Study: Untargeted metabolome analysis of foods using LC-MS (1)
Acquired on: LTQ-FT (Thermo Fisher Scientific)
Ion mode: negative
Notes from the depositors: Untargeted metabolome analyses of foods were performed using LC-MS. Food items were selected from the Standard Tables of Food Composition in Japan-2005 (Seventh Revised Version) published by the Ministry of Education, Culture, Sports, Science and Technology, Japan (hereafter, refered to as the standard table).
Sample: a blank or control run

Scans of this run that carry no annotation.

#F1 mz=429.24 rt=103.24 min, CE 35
158.88 / 9; 178.98 / 17; 307.10 / 10; 339.37 / 60; 341.40 / 100; 353.71 / 8; 355.49 / 17; 357.41 / 14; 368.93 / 11; 369.58 / 9; 371.26 / 23; 381.30 / 12; 384.32 / 9; 385.45 / 15; 393.44 / 17; 411.26 / 86; 412.89 / 8; 414.30 / 7

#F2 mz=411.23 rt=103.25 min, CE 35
158.76 / 10; 281.30 / 16; 283.48 / 9; 293.06 / 8; 309.24 / 7; 323.33 / 9; 339.29 / 100; 347.25 / 15; 349.48 / 32; 353.41 / 10; 357.32 / 37; 367.20 / 19; 375.01 / 9; 390.51 / 22; 391.35 / 13; 392.44 / 92; 393.50 / 79; 394.43 / 7

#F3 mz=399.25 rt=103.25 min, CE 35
267.28 / 6; 313.29 / 6; 319.32 / 8; 325.40 / 89; 327.27 / 15; 331.46 / 7; 337.40 / 13; 339.19 / 23; 340.94 / 26; 341.59 / 12; 343.43 / 100; 345.23 / 30; 353.36 / 7; 355.39 / 37; 361.16 / 17; 363.10 / 6; 364.11 / 6; 381.27 / 74

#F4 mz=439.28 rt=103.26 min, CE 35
154.93 / 9; 225.27 / 5; 237.14 / 8; 241.14 / 6; 254.87 / 7; 273.14 / 6; 339.30 / 8; 349.45 / 16; 351.18 / 6; 355.38 / 6; 367.41 / 26; 377.42 / 18; 381.46 / 50; 393.59 / 21; 395.32 / 17; 403.25 / 41; 420.49 / 14; 421.33 / 100

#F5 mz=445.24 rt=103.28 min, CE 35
317.34 / 15; 335.08 / 14; 337.40 / 27; 339.17 / 23; 354.38 / 51; 381.05 / 76; 387.24 / 23; 388.46 / 63; 390.61 / 14; 398.37 / 22; 401.26 / 59; 407.46 / 64; 408.39 / 65; 409.26 / 100; 414.98 / 27; 417.10 / 50; 426.51 / 20; 427.43 / 38

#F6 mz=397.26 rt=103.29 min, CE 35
134.80 / 2; 211.35 / 2; 250.02 / 2; 251.50 / 2; 258.20 / 2; 325.35 / 100; 327.41 / 2; 329.32 / 4; 335.46 / 13; 338.61 / 2; 339.42 / 22; 343.33 / 76; 351.06 / 7; 353.26 / 14; 355.43 / 3; 361.22 / 2; 369.12 / 3; 379.25 / 19

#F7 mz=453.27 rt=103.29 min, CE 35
200.90 / 4; 407.32 / 73; 408.37 / 100; 435.18 / 6; 436.16 / 5

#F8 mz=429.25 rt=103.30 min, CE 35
153.13 / 14; 178.92 / 14; 321.52 / 16; 323.19 / 12; 325.50 / 19; 331.84 / 19; 339.34 / 81; 341.28 / 100; 342.98 / 16; 357.34 / 14; 372.16 / 31; 385.41 / 45; 391.24 / 16; 393.25 / 17; 410.58 / 38; 411.36 / 73; 413.56 / 12; 414.43 / 17

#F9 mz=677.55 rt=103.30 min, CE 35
467.32 / 10; 475.52 / 12; 495.57 / 9; 519.96 / 11; 592.42 / 11; 593.38 / 8; 605.78 / 15; 613.07 / 24; 615.77 / 96; 616.72 / 11; 617.60 / 20; 619.49 / 9; 623.61 / 19; 630.88 / 19; 631.63 / 21; 633.53 / 14; 641.25 / 20; 659.83 / 100

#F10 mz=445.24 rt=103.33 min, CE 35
169.05 / 20; 295.40 / 17; 337.43 / 36; 339.77 / 30; 353.45 / 85; 355.53 / 29; 356.62 / 18; 375.31 / 22; 381.08 / 55; 388.73 / 82; 391.26 / 38; 401.35 / 38; 407.45 / 70; 408.25 / 47; 409.33 / 100; 426.28 / 28; 427.23 / 67; 428.16 / 17

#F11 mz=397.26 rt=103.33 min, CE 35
191.17 / 3; 213.31 / 2; 313.61 / 2; 317.46 / 4; 325.36 / 100; 329.44 / 2; 335.26 / 6; 336.61 / 2; 339.35 / 42; 343.42 / 93; 351.46 / 6; 353.45 / 10; 361.11 / 6; 365.34 / 3; 369.52 / 3; 379.24 / 23

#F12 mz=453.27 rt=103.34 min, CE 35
200.88 / 4; 407.40 / 88; 408.39 / 100; 435.10 / 5; 436.11 / 5

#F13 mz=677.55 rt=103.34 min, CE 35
298.22 / 7; 339.13 / 7; 361.28 / 11; 461.26 / 12; 493.53 / 7; 589.31 / 8; 597.68 / 8; 605.84 / 10; 609.65 / 8; 613.13 / 38; 614.43 / 11; 615.77 / 72; 623.53 / 23; 631.22 / 20; 633.30 / 18; 641.40 / 20; 647.26 / 8; 659.70 / 100

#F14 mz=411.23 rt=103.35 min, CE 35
241.13 / 6; 269.09 / 5; 281.42 / 20; 327.38 / 5; 337.25 / 7; 339.37 / 100; 341.70 / 6; 349.46 / 33; 351.07 / 6; 353.31 / 12; 357.35 / 34; 365.46 / 5; 367.14 / 33; 375.26 / 5; 390.48 / 10; 391.19 / 9; 392.32 / 65; 393.40 / 85

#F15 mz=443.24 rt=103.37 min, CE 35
292.98 / 21; 335.39 / 9; 337.34 / 28; 345.39 / 11; 353.41 / 41; 371.19 / 14; 371.97 / 10; 382.19 / 16; 383.31 / 20; 384.41 / 13; 387.48 / 46; 388.41 / 10; 389.28 / 11; 399.56 / 19; 401.23 / 22; 407.39 / 100; 424.29 / 24; 425.29 / 47

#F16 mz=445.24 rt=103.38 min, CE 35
235.28 / 19; 277.35 / 20; 354.39 / 25; 355.58 / 34; 357.41 / 20; 372.16 / 22; 381.13 / 70; 385.33 / 26; 387.39 / 22; 388.43 / 37; 389.40 / 31; 400.38 / 25; 401.39 / 78; 407.40 / 38; 408.36 / 52; 409.26 / 54; 426.20 / 19; 427.30 / 100

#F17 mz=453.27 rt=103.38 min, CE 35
200.87 / 4; 407.33 / 82; 408.35 / 100; 435.04 / 6; 436.12 / 5

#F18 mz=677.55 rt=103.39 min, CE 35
495.09 / 8; 551.22 / 10; 584.54 / 6; 595.43 / 8; 598.85 / 8; 605.36 / 9; 607.24 / 7; 613.24 / 14; 615.79 / 100; 617.09 / 15; 617.70 / 14; 619.58 / 18; 623.50 / 11; 631.29 / 14; 633.49 / 29; 641.80 / 19; 659.60 / 100; 660.71 / 10

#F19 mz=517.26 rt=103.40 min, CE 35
403.41 / 2; 449.18 / 3; 461.41 / 2; 463.36 / 100; 471.36 / 5; 473.36 / 6; 479.37 / 3; 481.27 / 3; 499.37 / 8; 501.74 / 2

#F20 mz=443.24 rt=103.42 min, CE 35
179.07 / 8; 223.05 / 8; 277.34 / 10; 293.04 / 9; 323.35 / 8; 327.30 / 10; 337.32 / 10; 353.37 / 35; 355.22 / 10; 382.21 / 8; 387.39 / 40; 389.34 / 17; 399.31 / 12; 405.37 / 10; 406.46 / 8; 407.43 / 100; 424.84 / 25; 425.56 / 25

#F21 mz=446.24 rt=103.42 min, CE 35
208.00 / 46; 221.06 / 33; 233.01 / 40; 354.53 / 53; 382.09 / 37; 389.19 / 34; 391.23 / 30; 401.56 / 91; 402.49 / 100; 403.52 / 30; 407.50 / 78; 409.40 / 70; 410.38 / 70; 417.44 / 65; 419.37 / 34; 427.39 / 55; 428.48 / 80; 429.35 / 61

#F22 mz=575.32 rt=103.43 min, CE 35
461.41 / 2; 519.45 / 100; 520.45 / 85; 521.47 / 50; 539.33 / 7; 556.60 / 2; 557.69 / 3

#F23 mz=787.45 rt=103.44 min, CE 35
441.38 / 4; 454.17 / 10; 456.13 / 100; 457.24 / 37; 748.50 / 3; 749.51 / 8; 750.65 / 9; 751.59 / 16; 769.76 / 2

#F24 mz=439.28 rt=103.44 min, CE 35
158.61 / 8; 167.08 / 9; 295.27 / 14; 323.15 / 14; 367.41 / 28; 371.30 / 10; 376.76 / 7; 377.44 / 20; 381.42 / 100; 393.47 / 17; 395.25 / 17; 401.26 / 13; 403.31 / 64; 410.78 / 9; 412.24 / 9; 420.55 / 25; 421.50 / 91; 422.43 / 10

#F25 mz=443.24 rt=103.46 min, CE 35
277.38 / 25; 293.13 / 9; 313.45 / 16; 335.17 / 12; 337.19 / 11; 352.27 / 8; 353.38 / 87; 371.21 / 11; 383.13 / 9; 387.41 / 32; 389.35 / 20; 398.55 / 10; 399.35 / 15; 405.40 / 9; 407.44 / 100; 415.75 / 9; 424.41 / 14; 425.43 / 27

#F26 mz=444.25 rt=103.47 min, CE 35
157.23 / 14; 202.02 / 13; 299.10 / 16; 353.28 / 20; 354.29 / 17; 355.11 / 18; 387.53 / 49; 388.31 / 37; 389.39 / 28; 397.78 / 14; 399.38 / 40; 400.50 / 13; 407.38 / 100; 408.22 / 41; 408.84 / 26; 425.19 / 46; 426.23 / 46; 427.07 / 12

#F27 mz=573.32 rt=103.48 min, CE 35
519.42 / 100

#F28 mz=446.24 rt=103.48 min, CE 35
195.21 / 23; 345.37 / 27; 354.36 / 23; 382.13 / 27; 389.48 / 23; 391.53 / 24; 401.43 / 100; 402.82 / 52; 403.58 / 42; 407.36 / 28; 408.35 / 33; 409.62 / 43; 410.44 / 40; 411.45 / 39; 428.23 / 41; 429.31 / 31; 430.95 / 77; 431.58 / 34

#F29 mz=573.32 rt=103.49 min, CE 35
291.24 / 2; 461.45 / 4; 506.98 / 3; 519.44 / 100; 520.49 / 90; 521.45 / 63; 538.68 / 2; 539.33 / 4; 556.74 / 5; 557.52 / 6

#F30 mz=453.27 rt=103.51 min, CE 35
407.35 / 100; 435.12 / 3

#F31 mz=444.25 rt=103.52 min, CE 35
213.18 / 8; 242.83 / 11; 277.41 / 20; 292.44 / 14; 353.31 / 10; 354.04 / 29; 356.27 / 14; 357.48 / 14; 371.94 / 13; 387.22 / 76; 388.31 / 35; 389.34 / 29; 399.36 / 36; 400.32 / 41; 407.43 / 100; 408.38 / 32; 425.29 / 56; 426.57 / 42

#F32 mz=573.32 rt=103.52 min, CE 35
519.44 / 100; 555.57 / 2

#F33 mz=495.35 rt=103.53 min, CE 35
211.03 / 8; 211.66 / 9; 355.16 / 13; 431.10 / 100; 433.55 / 27; 437.63 / 17; 449.23 / 23; 450.50 / 27; 451.45 / 21; 457.24 / 35; 459.52 / 25; 460.37 / 8; 476.52 / 26; 477.46 / 100; 478.68 / 46; 479.45 / 23; 480.39 / 35; 495.39 / 9

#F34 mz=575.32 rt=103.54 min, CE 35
519.44 / 99; 520.45 / 100; 521.46 / 65; 531.37 / 3; 538.83 / 5; 539.45 / 8; 557.48 / 2

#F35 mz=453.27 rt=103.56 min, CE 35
407.41 / 100; 435.28 / 4

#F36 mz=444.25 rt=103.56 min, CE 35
267.04 / 10; 294.51 / 11; 328.20 / 12; 353.42 / 10; 354.48 / 22; 355.75 / 11; 356.43 / 11; 385.15 / 12; 387.37 / 100; 388.42 / 65; 397.21 / 16; 399.31 / 32; 404.98 / 14; 407.37 / 76; 408.30 / 27; 425.47 / 50; 429.44 / 14; 437.25 / 9

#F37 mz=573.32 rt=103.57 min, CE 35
519.50 / 100

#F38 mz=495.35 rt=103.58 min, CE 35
240.98 / 10; 408.15 / 9; 430.93 / 50; 433.21 / 24; 437.22 / 5; 448.89 / 5; 451.31 / 45; 457.31 / 25; 458.01 / 5; 459.25 / 18; 463.80 / 6; 465.63 / 5; 477.28 / 100; 478.43 / 30; 479.28 / 45; 480.33 / 9; 493.40 / 8; 495.36 / 16

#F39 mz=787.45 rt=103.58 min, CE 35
454.34 / 11; 455.42 / 15; 456.23 / 100; 457.30 / 41; 699.48 / 2; 748.43 / 5; 749.70 / 8; 750.51 / 10; 751.44 / 10

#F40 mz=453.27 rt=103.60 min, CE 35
407.35 / 100; 435.13 / 7

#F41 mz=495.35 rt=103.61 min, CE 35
174.91 / 6; 427.11 / 6; 431.06 / 52; 433.65 / 15; 434.74 / 9; 435.62 / 7; 437.30 / 5; 449.50 / 14; 451.47 / 12; 457.26 / 11; 458.35 / 10; 459.44 / 20; 465.57 / 5; 477.45 / 100; 478.48 / 17; 479.27 / 35; 480.41 / 10; 495.40 / 11

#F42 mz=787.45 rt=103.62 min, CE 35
441.20 / 3; 454.21 / 11; 455.66 / 34; 456.30 / 100; 457.28 / 34; 733.66 / 3; 743.30 / 3; 748.60 / 4; 749.58 / 5; 750.46 / 9; 751.56 / 9

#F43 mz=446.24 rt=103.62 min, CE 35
194.98 / 10; 354.29 / 16; 355.49 / 11; 357.35 / 13; 382.16 / 19; 384.39 / 13; 387.01 / 12; 389.29 / 24; 399.41 / 11; 401.38 / 100; 402.44 / 40; 407.56 / 14; 409.45 / 15; 410.41 / 13; 427.30 / 23; 428.18 / 15; 429.22 / 52; 431.32 / 30

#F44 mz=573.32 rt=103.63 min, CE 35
519.44 / 100; 520.46 / 52; 555.54 / 4

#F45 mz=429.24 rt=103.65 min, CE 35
179.01 / 9; 263.11 / 24; 300.98 / 11; 315.19 / 8; 325.37 / 15; 339.15 / 74; 341.36 / 90; 343.06 / 11; 357.43 / 25; 369.31 / 11; 371.19 / 41; 372.29 / 78; 385.17 / 22; 393.30 / 45; 410.21 / 11; 411.29 / 100; 413.11 / 19; 414.34 / 12

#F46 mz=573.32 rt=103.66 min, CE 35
519.47 / 100; 520.46 / 53; 529.96 / 2; 555.45 / 2

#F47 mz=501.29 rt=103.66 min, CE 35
179.03 / 38; 289.33 / 3; 337.15 / 3; 375.19 / 3; 389.36 / 85; 429.46 / 7; 433.53 / 5; 443.08 / 3; 447.24 / 100; 455.34 / 20; 457.51 / 5; 459.27 / 9; 465.35 / 8; 474.72 / 10; 481.14 / 3; 483.05 / 44; 485.42 / 4; 501.49 / 3

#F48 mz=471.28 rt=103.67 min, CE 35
149.03 / 100; 269.35 / 11; 325.34 / 11; 343.35 / 17; 345.11 / 9; 387.47 / 9; 399.47 / 28; 413.32 / 15; 416.86 / 13; 425.65 / 26; 427.51 / 24; 433.71 / 11; 435.27 / 28; 452.67 / 29; 453.53 / 22; 454.34 / 12; 455.42 / 34; 456.24 / 9

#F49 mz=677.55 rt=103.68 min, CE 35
331.14 / 7; 348.15 / 5; 461.49 / 5; 478.95 / 5; 576.58 / 6; 591.71 / 5; 597.42 / 6; 601.27 / 5; 615.80 / 100; 616.81 / 40; 621.14 / 7; 624.41 / 9; 633.00 / 5; 634.51 / 15; 642.01 / 7; 659.67 / 41; 660.67 / 39; 661.66 / 14

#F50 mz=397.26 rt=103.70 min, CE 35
203.35 / 2; 291.33 / 2; 325.32 / 100; 334.34 / 4; 335.28 / 8; 339.30 / 38; 343.37 / 72; 351.35 / 15; 353.37 / 18; 356.31 / 5; 359.13 / 4; 377.70 / 2; 378.87 / 6; 379.51 / 24; 395.45 / 3

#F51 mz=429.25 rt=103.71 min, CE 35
158.92 / 7; 263.16 / 8; 292.96 / 8; 319.34 / 9; 325.43 / 15; 339.41 / 85; 341.33 / 100; 343.31 / 26; 357.25 / 38; 371.16 / 22; 372.27 / 18; 375.19 / 7; 385.64 / 13; 392.62 / 13; 393.43 / 11; 401.23 / 7; 411.10 / 93; 411.84 / 7

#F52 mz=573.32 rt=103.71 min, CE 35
519.44 / 100; 520.45 / 53; 555.49 / 2

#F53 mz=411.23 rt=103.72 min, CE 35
263.20 / 9; 281.36 / 13; 305.84 / 5; 321.35 / 6; 325.35 / 6; 326.22 / 7; 335.40 / 5; 339.29 / 100; 349.41 / 32; 353.27 / 20; 357.28 / 56; 365.26 / 14; 367.26 / 20; 390.36 / 14; 391.65 / 10; 392.43 / 33; 393.42 / 69; 395.08 / 9

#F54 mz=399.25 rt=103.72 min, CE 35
284.73 / 8; 311.19 / 11; 319.24 / 13; 325.42 / 100; 327.34 / 34; 337.51 / 20; 339.33 / 24; 341.34 / 28; 343.40 / 86; 345.35 / 29; 352.36 / 8; 354.29 / 12; 355.30 / 30; 357.46 / 11; 361.26 / 8; 363.23 / 9; 380.60 / 12; 381.31 / 76

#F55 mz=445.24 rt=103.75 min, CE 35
169.11 / 14; 197.25 / 13; 207.35 / 13; 305.00 / 21; 313.31 / 16; 354.20 / 17; 355.34 / 42; 377.28 / 14; 381.14 / 100; 389.12 / 25; 391.26 / 21; 401.64 / 20; 402.42 / 30; 407.34 / 30; 409.37 / 81; 413.72 / 20; 426.43 / 14; 427.41 / 21

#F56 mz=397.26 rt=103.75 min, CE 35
203.04 / 3; 249.17 / 3; 264.93 / 5; 311.02 / 7; 325.39 / 99; 327.32 / 6; 329.50 / 9; 335.44 / 17; 339.31 / 31; 342.75 / 10; 343.39 / 100; 351.44 / 8; 352.47 / 3; 353.16 / 23; 361.08 / 11; 367.70 / 4; 377.51 / 3; 379.14 / 35

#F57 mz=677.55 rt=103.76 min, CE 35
253.07 / 36; 609.25 / 21; 613.00 / 26; 615.69 / 13; 619.49 / 34; 659.65 / 100

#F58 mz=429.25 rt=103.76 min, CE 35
145.02 / 18; 176.05 / 8; 253.24 / 8; 321.53 / 15; 325.37 / 19; 327.27 / 12; 339.37 / 99; 341.33 / 83; 343.43 / 14; 357.40 / 16; 367.34 / 11; 369.49 / 17; 371.19 / 17; 372.28 / 9; 374.97 / 10; 385.17 / 29; 393.07 / 16; 411.30 / 100

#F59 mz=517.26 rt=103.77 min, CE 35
459.29 / 2; 463.44 / 100; 471.48 / 3; 473.33 / 3; 475.54 / 4; 481.37 / 10; 499.32 / 5; 501.53 / 2

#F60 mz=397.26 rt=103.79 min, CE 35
131.93 / 3; 156.88 / 3; 255.44 / 3; 265.11 / 2; 267.32 / 2; 312.18 / 6; 323.35 / 2; 325.36 / 100; 329.34 / 4; 335.38 / 11; 339.33 / 35; 343.38 / 92; 351.34 / 7; 353.08 / 20; 359.21 / 4; 361.23 / 15; 379.32 / 31; 391.06 / 2

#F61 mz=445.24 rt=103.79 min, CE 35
237.17 / 21; 261.01 / 19; 295.60 / 18; 335.20 / 17; 336.28 / 24; 353.36 / 76; 381.20 / 34; 387.42 / 51; 388.52 / 31; 391.27 / 26; 399.27 / 33; 401.45 / 43; 407.25 / 77; 408.55 / 35; 409.52 / 100; 426.23 / 20; 427.54 / 20; 438.63 / 17

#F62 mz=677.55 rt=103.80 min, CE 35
251.47 / 5; 482.20 / 8; 519.48 / 3; 535.70 / 5; 609.40 / 8; 613.06 / 10; 615.79 / 24; 617.01 / 6; 623.79 / 3; 632.05 / 15; 633.82 / 14; 634.82 / 3; 637.47 / 3; 638.89 / 6; 641.40 / 13; 642.54 / 3; 659.46 / 100; 660.39 / 9

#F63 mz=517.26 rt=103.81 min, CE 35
166.98 / 2; 434.17 / 2; 449.21 / 3; 459.40 / 4; 463.39 / 100; 465.38 / 2; 471.34 / 3; 473.57 / 2; 479.43 / 3; 481.41 / 3; 499.34 / 14; 501.59 / 3

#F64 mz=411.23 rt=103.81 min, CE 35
241.13 / 10; 281.28 / 8; 321.36 / 7; 325.23 / 12; 327.25 / 4; 331.33 / 4; 339.29 / 100; 341.26 / 7; 343.13 / 4; 349.38 / 15; 353.41 / 22; 357.39 / 30; 365.39 / 14; 367.48 / 9; 375.13 / 13; 391.36 / 13; 392.35 / 21; 393.40 / 42

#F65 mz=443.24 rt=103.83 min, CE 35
241.53 / 13; 259.25 / 27; 274.28 / 14; 297.13 / 22; 335.23 / 15; 337.34 / 16; 339.39 / 24; 353.38 / 54; 371.18 / 22; 375.34 / 18; 385.23 / 15; 387.24 / 89; 388.43 / 16; 389.31 / 33; 399.32 / 41; 407.38 / 100; 424.24 / 38; 425.41 / 47

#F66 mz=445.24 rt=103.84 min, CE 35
148.83 / 10; 225.23 / 15; 267.22 / 14; 337.38 / 12; 353.38 / 18; 366.53 / 10; 381.12 / 75; 387.29 / 18; 388.47 / 12; 390.44 / 10; 399.19 / 21; 400.52 / 16; 401.30 / 100; 407.29 / 44; 408.50 / 27; 409.34 / 62; 426.47 / 25; 427.42 / 29

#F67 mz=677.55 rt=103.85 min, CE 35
496.52 / 14; 589.72 / 14; 591.15 / 10; 593.16 / 27; 595.50 / 10; 597.22 / 15; 605.48 / 10; 609.40 / 12; 613.15 / 51; 615.77 / 100; 619.75 / 26; 623.27 / 34; 631.73 / 15; 632.78 / 28; 633.78 / 46; 641.65 / 50; 659.29 / 92; 659.99 / 80

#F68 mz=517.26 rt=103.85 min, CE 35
449.39 / 2; 459.35 / 2; 463.40 / 100; 471.12 / 3; 473.52 / 3; 481.19 / 3; 498.52 / 4; 499.38 / 6; 501.75 / 2

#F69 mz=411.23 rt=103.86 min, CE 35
130.85 / 7; 241.27 / 8; 281.33 / 33; 295.52 / 6; 319.19 / 7; 339.32 / 100; 343.18 / 7; 349.33 / 55; 353.23 / 17; 357.23 / 50; 366.65 / 25; 367.54 / 8; 371.48 / 6; 375.28 / 17; 390.32 / 24; 392.19 / 66; 393.32 / 91; 396.50 / 8

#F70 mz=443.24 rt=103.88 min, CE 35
241.24 / 20; 257.29 / 17; 277.43 / 26; 337.14 / 29; 343.22 / 23; 353.35 / 71; 355.41 / 37; 371.45 / 21; 385.37 / 21; 386.66 / 22; 387.47 / 63; 388.44 / 13; 389.43 / 21; 398.49 / 31; 399.26 / 22; 401.32 / 21; 407.26 / 100; 425.11 / 80

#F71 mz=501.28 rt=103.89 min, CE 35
162.98 / 3; 179.06 / 56; 193.13 / 5; 379.10 / 3; 389.41 / 100; 409.45 / 4; 429.45 / 17; 433.26 / 6; 441.37 / 5; 443.40 / 5; 447.28 / 78; 449.44 / 3; 455.32 / 27; 457.38 / 8; 463.34 / 5; 480.77 / 3; 483.25 / 62; 501.41 / 4

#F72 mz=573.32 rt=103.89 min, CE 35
491.18 / 2; 519.47 / 100; 520.49 / 100; 521.41 / 56; 529.33 / 2; 531.41 / 4; 539.25 / 5

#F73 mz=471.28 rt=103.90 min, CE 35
149.01 / 100; 162.99 / 10; 255.29 / 7; 269.25 / 8; 387.49 / 13; 396.58 / 7; 397.40 / 10; 399.52 / 12; 403.42 / 14; 408.31 / 14; 416.89 / 20; 425.49 / 10; 427.41 / 23; 445.29 / 12; 452.44 / 28; 453.37 / 61; 455.08 / 11; 456.20 / 17

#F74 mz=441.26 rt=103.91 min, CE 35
235.45 / 16; 257.08 / 15; 275.29 / 28; 357.47 / 15; 373.15 / 67; 379.49 / 27; 381.57 / 20; 382.45 / 26; 383.35 / 27; 387.35 / 15; 394.71 / 27; 395.55 / 19; 397.42 / 38; 399.30 / 14; 403.12 / 28; 405.17 / 56; 422.38 / 16; 423.40 / 100
